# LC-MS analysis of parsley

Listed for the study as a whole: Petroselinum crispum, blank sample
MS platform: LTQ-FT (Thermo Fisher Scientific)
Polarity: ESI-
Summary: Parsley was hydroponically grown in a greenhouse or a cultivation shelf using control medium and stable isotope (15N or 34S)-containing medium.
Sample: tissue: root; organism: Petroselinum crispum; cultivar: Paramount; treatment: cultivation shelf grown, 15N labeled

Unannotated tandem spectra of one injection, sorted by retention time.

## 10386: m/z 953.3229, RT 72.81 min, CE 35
580.4957;29
597.2070;27
598.0933;25
756.0891;37
757.2842;77
758.1616;49
760.3820;24
777.3652;41
778.3481;90
802.7180;25
823.8576;19
830.4558;39
834.2281;21
906.3683;52
907.2903;17
912.9448;23
936.2307;100
940.1323;16

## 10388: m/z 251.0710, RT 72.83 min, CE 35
148.8768;8
169.0695;4
179.1605;12
180.0314;9
192.8720;3
194.1301;3
195.1608;13
196.2506;6
205.0499;3
206.0550;13
207.1222;66
208.0782;100
208.9781;37
210.1976;6
222.0799;34
223.0913;72
224.1522;38
233.2195;7

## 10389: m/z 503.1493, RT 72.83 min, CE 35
251.1264;100
295.1205;58
338.9175;4
373.1321;8
382.9663;28
413.4111;5
419.0783;5
423.1536;4
427.4214;5
440.3926;6
441.2664;6
442.4812;5
457.1972;14
459.3727;11
480.5147;4
484.4182;6
485.4374;13
488.3870;14

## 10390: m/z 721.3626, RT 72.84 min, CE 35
255.1503;14
391.1964;4
397.3042;14
426.1899;3
468.2007;3
469.1119;7
470.2238;3
483.3137;5
532.1424;2
567.8369;3
624.3945;2
638.8781;3
648.9719;4
675.1888;100
675.8683;3
684.6710;2
689.5051;3
703.3068;3

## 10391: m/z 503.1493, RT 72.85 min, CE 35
251.1342;100
252.2089;94
280.1038;14
295.1095;55
296.1176;28
339.2296;21
370.3745;14
382.9368;24
442.1808;20
457.4316;37
458.3445;45
459.6720;41
466.0824;20
468.2751;45
485.7212;52
486.5120;14
488.3848;71
489.2753;20

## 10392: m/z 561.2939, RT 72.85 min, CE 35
275.3062;2
466.8334;4
501.2997;100
543.1564;4

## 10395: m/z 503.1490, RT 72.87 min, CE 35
251.0915;100
252.1154;87
281.1807;9
295.1785;24
296.2362;10
339.3074;11
355.0605;15
383.9109;19
388.1164;9
415.4715;12
445.4993;20
457.2918;42
458.3415;20
460.1394;19
468.1896;28
486.3118;34
488.0132;29
489.3316;15

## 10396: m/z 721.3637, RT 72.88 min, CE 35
255.2347;5
391.0012;5
397.2578;12
465.1492;3
468.4101;3
469.3889;14
470.4045;3
624.8781;4
639.1642;2
675.2287;100
685.1325;2
700.6487;2
703.3824;4

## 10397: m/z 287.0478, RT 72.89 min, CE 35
243.2559;2
251.1614;100
269.1741;11

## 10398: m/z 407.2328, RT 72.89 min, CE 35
279.2870;6
310.9952;3
343.2285;5
345.3273;5
363.3558;100
389.4586;42

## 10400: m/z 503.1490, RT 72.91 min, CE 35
251.1481;100
275.0781;3
295.0800;23
339.1455;6
351.2217;2
383.1366;8
392.2915;3
419.2308;2
443.2195;4
456.1973;3
457.2849;5
459.3175;8
480.8670;6
484.3850;3
485.4011;7
487.2921;7
488.2187;37
489.1955;13

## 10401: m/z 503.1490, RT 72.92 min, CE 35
251.1457;100
252.1683;62
293.2720;9
295.0886;27
296.3134;43
383.2122;13
391.0835;9
413.2054;9
438.2318;10
458.1183;17
459.3618;23
468.3784;14
475.2994;11
477.9366;12
485.2881;20
486.2376;34
488.2834;47
489.3187;25

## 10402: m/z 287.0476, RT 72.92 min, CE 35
243.1429;7
251.1754;100
268.2401;2
269.2422;11

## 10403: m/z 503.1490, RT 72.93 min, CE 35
248.9285;18
251.0400;100
252.1715;41
253.1989;66
295.6786;30
296.3656;32
309.2059;29
340.2986;24
357.2159;17
377.0846;26
388.0405;18
429.3558;21
458.8366;81
461.2132;33
469.4940;29
487.0664;36
489.2901;61
490.7290;23

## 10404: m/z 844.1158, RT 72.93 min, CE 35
592.0308;5
593.1644;100

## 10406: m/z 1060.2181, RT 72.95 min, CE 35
809.2518;100

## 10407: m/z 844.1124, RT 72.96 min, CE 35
591.2320;2
593.1415;100

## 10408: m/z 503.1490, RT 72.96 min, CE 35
251.1601;42
252.1929;99
253.2823;66
295.9575;20
341.3314;34
380.3010;16
385.4527;38
392.9386;29
425.3540;27
433.8069;33
459.1631;100
461.4215;33
463.3171;22
468.3047;25
481.8026;43
486.8524;43
489.2268;80
490.0526;20

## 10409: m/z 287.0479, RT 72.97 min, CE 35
251.1424;100

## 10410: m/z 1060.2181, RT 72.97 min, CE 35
809.2828;100
810.2303;79

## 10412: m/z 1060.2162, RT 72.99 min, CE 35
808.6694;10
809.3137;100

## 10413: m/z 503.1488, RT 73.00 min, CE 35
185.1236;50
253.1814;53
366.9872;31
384.3978;56
385.2655;43
417.4683;33
421.2222;54
443.2779;21
449.4494;21
459.1421;98
460.2556;36
461.3213;52
469.5107;22
471.3078;22
487.2102;81
489.0058;100
490.3842;72
491.2927;36

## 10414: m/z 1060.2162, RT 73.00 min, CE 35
809.2806;100
810.2606;58

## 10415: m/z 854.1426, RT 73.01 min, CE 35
557.1512;2
558.2253;37
559.1995;34
603.1594;74
809.2249;100
810.3065;5

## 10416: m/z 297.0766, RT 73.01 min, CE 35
128.9017;10
177.0434;7
183.1525;28
184.0338;15
193.0907;17
207.1752;15
212.1180;9
225.1981;9
233.1797;32
235.2746;20
240.0745;18
251.1639;51
253.1052;100
268.9143;17
270.0733;18
279.2556;68
281.2063;46
282.1352;9

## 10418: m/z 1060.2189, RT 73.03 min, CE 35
809.2738;100

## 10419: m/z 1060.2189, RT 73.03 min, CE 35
809.3190;100
810.2584;57

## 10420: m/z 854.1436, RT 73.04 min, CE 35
558.2340;40
559.2377;34
603.0790;73
808.5795;8
809.2872;100
810.2946;2

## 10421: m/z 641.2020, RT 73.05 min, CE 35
357.0409;2
459.3213;2
477.3425;2
503.2417;100
521.1822;8

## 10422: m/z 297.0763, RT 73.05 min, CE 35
166.9126;6
182.9662;52
183.8394;18
188.1351;20
209.2408;6
229.1737;16
233.1577;30
235.0533;16
239.0945;19
251.2924;15
253.2194;100
255.0491;15
265.2371;21
268.2918;6
269.2195;10
279.1552;88
281.2211;39
282.1885;12

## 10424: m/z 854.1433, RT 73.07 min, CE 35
558.1936;41
559.2230;33
601.0886;2
603.0977;71
809.2353;100
810.2610;3

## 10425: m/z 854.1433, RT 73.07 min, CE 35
558.2006;51
559.1985;54
560.2199;12
603.1315;91
604.1962;30
809.2886;100
810.2811;60

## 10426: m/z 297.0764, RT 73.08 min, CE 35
170.0155;12
179.1178;23
183.0948;100
184.1558;18
197.9384;30
221.0160;44
229.1003;12
233.2728;17
235.1811;27
239.1945;15
251.3019;21
253.0750;50
261.1952;13
269.0746;12
278.2024;16
279.1741;81
279.9915;10
281.0771;42

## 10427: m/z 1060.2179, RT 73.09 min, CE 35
809.2781;30
810.2821;100
811.2819;37

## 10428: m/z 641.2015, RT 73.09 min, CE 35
477.2736;2
503.2627;100
521.2425;10

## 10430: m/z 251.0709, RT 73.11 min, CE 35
149.0918;4
164.8956;2
179.0501;4
194.1933;1
207.1567;9
208.0123;14
222.0700;8
223.1635;11
236.8636;1
251.0723;100

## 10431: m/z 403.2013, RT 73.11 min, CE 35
203.2225;4
255.2001;3
273.2845;3
275.1685;4
315.2834;4
341.3412;2
359.2475;100

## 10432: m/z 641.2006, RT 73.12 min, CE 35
459.2773;2
477.2291;3
503.2344;100
521.2197;8

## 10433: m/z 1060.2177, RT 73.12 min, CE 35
809.4252;39
810.2950;100
811.3279;60

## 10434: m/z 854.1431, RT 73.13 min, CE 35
558.2552;51
559.2026;50
560.2310;12
603.1371;89
604.1775;26
809.2945;100
810.2444;56

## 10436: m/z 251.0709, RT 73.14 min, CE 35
146.1256;7
165.1026;9
180.1026;14
206.0861;17
207.0880;87
208.0510;32
209.0560;25
222.1921;83
223.1566;100
224.1208;24
234.2664;6

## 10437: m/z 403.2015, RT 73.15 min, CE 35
203.1865;3
255.1646;3
273.2018;3
275.2527;4
315.2919;4
359.2619;100

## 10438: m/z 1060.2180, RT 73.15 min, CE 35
809.3307;28
810.2831;100
811.2687;58

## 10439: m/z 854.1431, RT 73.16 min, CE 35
558.2474;47
559.2100;53
560.1809;14
603.0955;91
604.1057;28
809.2796;100
810.2644;62
811.2715;2

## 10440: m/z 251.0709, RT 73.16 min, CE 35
129.1119;7
169.1137;4
171.0804;4
179.0183;9
180.1456;17
181.0677;19
182.0561;4
206.1376;7
207.0705;40
208.1507;63
209.0793;79
210.1134;35
222.1426;12
223.1179;64
224.0619;100
225.1420;46
233.8801;7
235.2704;5

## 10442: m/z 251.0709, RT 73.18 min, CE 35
117.1418;5
159.0927;4
165.1527;8
194.1105;6
207.0945;85
208.0759;22
209.1699;12
223.2334;100

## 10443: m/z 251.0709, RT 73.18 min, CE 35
148.9372;14
157.0541;3
167.0226;2
175.0768;6
179.1538;5
180.2322;3
181.1917;7
206.2330;3
207.2026;33
208.2484;100
209.1324;44
210.1475;4
222.1398;29
223.1072;74
224.2020;67
225.1249;8
234.1015;7

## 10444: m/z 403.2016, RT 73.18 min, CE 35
203.2220;3
255.3151;3
273.2812;3
275.2259;3
315.3675;3
341.3771;3
359.2420;100

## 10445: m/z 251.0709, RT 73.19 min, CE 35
121.9781;4
143.0936;10
149.8194;7
151.0280;11
180.1114;10
181.1064;16
194.1769;3
195.0268;5
207.1203;31
208.1220;64
209.1169;53
210.1019;50
223.0380;37
224.1049;56
225.1945;100
235.1504;16
237.0309;13
238.0808;5

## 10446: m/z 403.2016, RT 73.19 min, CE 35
165.1075;3
203.1552;4
234.2684;2
255.1841;5
256.2166;2
273.2856;3
275.2950;5
276.2495;2
315.3244;5
316.3613;3
359.3208;100
360.2830;64

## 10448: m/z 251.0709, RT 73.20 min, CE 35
117.9743;4
133.0453;3
148.9197;4
165.1034;4
175.1554;3
181.0205;7
191.0327;8
195.0834;7
196.1822;3
207.1886;79
208.1743;90
209.1200;43
222.2666;28
223.0757;100
224.0736;63
237.1041;4

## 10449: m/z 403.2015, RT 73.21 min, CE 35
165.2145;3
203.2182;5
234.1427;2
255.3186;4
256.2046;3
273.2399;5
275.2367;5
315.3330;4
316.3711;2
341.3299;3
359.2999;100
360.2932;74

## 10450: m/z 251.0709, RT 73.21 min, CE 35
143.1890;5
163.1192;4
169.0537;9
171.2209;6
179.9169;10
181.2027;5
182.1699;5
194.2068;5
195.0607;7
197.9503;6
205.1487;16
208.0936;27
209.0708;78
210.0294;32
223.2026;41
224.1229;47
225.1182;100
236.9332;22

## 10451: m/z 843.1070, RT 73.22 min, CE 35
593.1202;100

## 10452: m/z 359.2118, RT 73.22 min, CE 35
169.0982;6
189.1077;18
203.1109;26
207.1367;11
229.2044;10
233.1721;9
234.1170;10
235.2025;8
245.2207;10
248.1451;8
255.2589;36
272.2610;15
273.2946;20
275.2968;14
287.2585;11
297.2458;6
315.2246;37
341.2884;100

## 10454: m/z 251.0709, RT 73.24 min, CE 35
149.1159;8
166.1364;5
173.9901;5
179.0453;14
180.0067;5
193.0225;7
194.0537;11
195.0060;6
196.0449;9
205.1524;10
207.1273;68
208.0803;62
209.0619;47
210.2222;6
222.1292;43
223.1583;100
224.0624;32

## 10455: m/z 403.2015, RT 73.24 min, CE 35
203.0855;3
204.1160;3
255.2636;3
256.2099;4
273.2887;2
274.2822;3
275.2946;3
276.2625;3
315.1985;2
316.3565;4
342.2502;2
359.3401;54
360.3164;100

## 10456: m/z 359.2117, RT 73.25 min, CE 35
169.0175;7
189.1140;19
191.1100;7
203.1692;25
207.0625;11
229.2873;6
233.1831;9
234.1836;9
235.2252;12
245.2202;12
248.0995;13
255.2529;50
272.2428;15
273.2430;19
275.2277;21
287.2829;11
315.2549;36
341.3354;100

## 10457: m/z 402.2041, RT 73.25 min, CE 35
203.1750;3
273.2323;3
274.2187;3
275.1633;2
314.3501;2
358.3117;100

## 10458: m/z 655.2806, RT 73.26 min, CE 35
270.9505;26
315.8162;31
404.1139;52
473.1460;41
491.4205;41
499.7571;54
579.6829;26
582.5569;28
584.6259;48
591.8647;33
608.3101;100
609.3453;24
611.3493;88
619.3959;58
623.3052;65
633.4672;35
637.4432;31
645.9432;36

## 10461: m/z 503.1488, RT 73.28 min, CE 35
251.1597;64
252.1059;100
265.0322;11
295.1620;31
296.1291;13
339.0369;22
365.2484;34
382.9881;10
384.1400;10
443.5022;10
457.3003;83
458.2218;54
459.1896;19
460.0448;13
484.9377;6
488.4013;44
489.3520;21
490.3863;7

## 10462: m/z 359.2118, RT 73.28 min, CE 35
189.1493;19
203.0873;24
207.2234;13
229.1042;12
233.1801;12
234.2175;12
235.2337;7
245.3010;14
248.1924;10
255.1785;43
272.2636;9
273.2294;25
275.1922;14
287.2722;11
297.2761;6
299.2415;8
315.2897;39
341.2561;100

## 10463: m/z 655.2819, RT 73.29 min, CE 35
216.2128;28
222.8190;25
297.3303;50
395.7047;44
403.4549;37
404.2748;44
409.1760;59
465.4593;41
467.1562;27
563.2969;30
568.4257;42
593.4462;33
607.4463;24
609.1088;39
610.3254;24
630.9442;59
637.2087;100
638.1668;33

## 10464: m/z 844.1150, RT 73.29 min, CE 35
593.1495;50
594.1655;100
595.1757;99

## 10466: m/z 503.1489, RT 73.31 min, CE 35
251.1302;100
295.2050;8
339.2809;3
365.2350;5
383.0520;11
402.0256;2
415.0141;2
457.2481;52
459.2191;10
487.0766;2
488.2249;11

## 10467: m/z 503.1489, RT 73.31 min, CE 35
251.1478;70
252.0950;98
295.1464;51
296.2593;13
339.0344;23
365.2303;33
366.2179;11
383.1068;27
403.1814;14
443.5048;12
457.2971;100
458.3290;68
459.3966;44
468.2855;21
485.3802;27
488.2790;38
489.1237;21
490.2879;11

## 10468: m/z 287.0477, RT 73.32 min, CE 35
251.0978;100
269.2125;6

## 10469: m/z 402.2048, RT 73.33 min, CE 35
165.0776;3
194.1961;3
203.1125;4
314.3897;3
340.3210;3
356.2854;3
358.2722;100

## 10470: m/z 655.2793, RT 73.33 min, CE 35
183.0678;15
190.9066;14
297.1261;16
360.7802;21
389.2309;17
401.1490;44
404.1367;42
505.2239;16
525.9644;18
581.3431;27
587.4453;20
609.2028;100
611.3815;97
615.6552;54
621.3438;17
627.4794;16
637.1830;17
650.2020;27

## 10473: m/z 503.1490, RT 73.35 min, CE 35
251.0902;91
252.2603;100
295.0240;13
338.8653;13
365.2438;13
366.1780;13
382.9887;13
403.2017;14
412.3986;11
442.3415;12
457.1799;59
458.2358;69
459.2374;28
460.2801;22
468.1597;12
475.1845;12
488.3689;14
490.2181;16

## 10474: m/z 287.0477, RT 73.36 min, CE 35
162.1113;2
227.2087;3
243.2563;4
244.9990;3
251.1642;100
269.1364;12

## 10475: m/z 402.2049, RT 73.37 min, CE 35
164.9927;3
194.0091;2
203.2583;3
255.1492;3
314.3381;2
340.3767;2
358.2948;100

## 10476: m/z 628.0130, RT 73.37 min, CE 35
377.0185;100

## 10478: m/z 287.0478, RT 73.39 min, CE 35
134.9600;2
245.2154;3
251.0920;100
269.0867;17
